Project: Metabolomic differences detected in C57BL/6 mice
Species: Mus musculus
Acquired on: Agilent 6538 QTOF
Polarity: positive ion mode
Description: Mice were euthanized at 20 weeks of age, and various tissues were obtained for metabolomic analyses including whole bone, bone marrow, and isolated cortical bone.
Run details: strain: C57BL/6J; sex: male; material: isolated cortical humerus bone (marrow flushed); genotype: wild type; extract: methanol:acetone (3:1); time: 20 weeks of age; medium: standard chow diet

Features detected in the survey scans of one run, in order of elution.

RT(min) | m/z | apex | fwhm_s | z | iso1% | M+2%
3.50 | 606.560 | 3.3e3 | 11 | - | - | -
3.50 | 388.708 | 3.2e3 | 11 | - | - | -
3.50 | 446.665 | 3.1e3 | 8 | - | - | -
3.50 | 822.407 | 2.9e3 | 12 | - | - | -
3.50 | 516.649 | 2.6e3 | 8 | - | - | -
3.50 | 790.459 | 2.5e3 | 18 | - | - | -
3.50 | 646.538 | 2.3e3 | 16 | - | - | -
3.50 | 834.438 | 2.2e3 | 7 | - | - | -
3.50 | 300.211 | 2.1e3 | 7 | - | - | -
3.50 | 792.455 | 1.9e3 | 14 | - | - | -
3.50 | 1090.179 | 1.9e3 | 14 | - | - | -
3.50 | 850.412 | 1.8e3 | 18 | - | - | -
3.50 | 450.658 | 1.8e3 | 12 | - | - | -
3.50 | 820.413 | 1.7e3 | 8 | - | - | -
3.50 | 154.120 | 1.7e3 | 14 | - | - | -
3.50 | 1014.251 | 1.7e3 | 11 | - | - | -
3.50 | 942.319 | 1.6e3 | 8 | - | - | -
3.50 | 1024.281 | 1.6e3 | 19 | - | - | -
3.50 | 233.024 | 1.6e3 | 16 | - | - | -
3.50 | 916.403 | 1.5e3 | 8 | - | - | -
3.50 | 1040.260 | 1.4e3 | 16 | - | - | -
3.52 | 137.110 | 7.1e3 | 19 | - | - | -
3.52 | 132.099 | 4.8e3 | 11 | - | - | -
3.52 | 830.355 | 3.6e3 | 14 | - | - | -
3.52 | 142.119 | 3.6e3 | 7 | - | - | -
3.52 | 590.581 | 3.2e3 | 15 | - | - | -
3.52 | 532.620 | 3.1e3 | 14 | - | - | -
3.52 | 414.712 | 3.1e3 | 7 | - | - | -
3.52 | 640.504 | 2.8e3 | 11 | - | - | -
3.52 | 812.384 | 2.8e3 | 10 | - | - | -
3.52 | 214.833 | 2.8e3 | 11 | - | - | -
3.52 | 416.704 | 2.8e3 | 14 | - | - | -
3.52 | 696.466 | 2.7e3 | 16 | - | - | -
3.52 | 564.572 | 2.5e3 | 20 | - | - | -
3.52 | 842.377 | 2.5e3 | 14 | - | - | -
3.52 | 582.546 | 2.4e3 | 10 | - | - | -
3.52 | 676.538 | 2.4e3 | 19 | - | - | -
3.52 | 724.469 | 2.4e3 | 11 | - | - | -
3.52 | 158.149 | 2.3e3 | 15 | - | - | -
3.52 | 658.567 | 2.2e3 | 7 | - | - | -
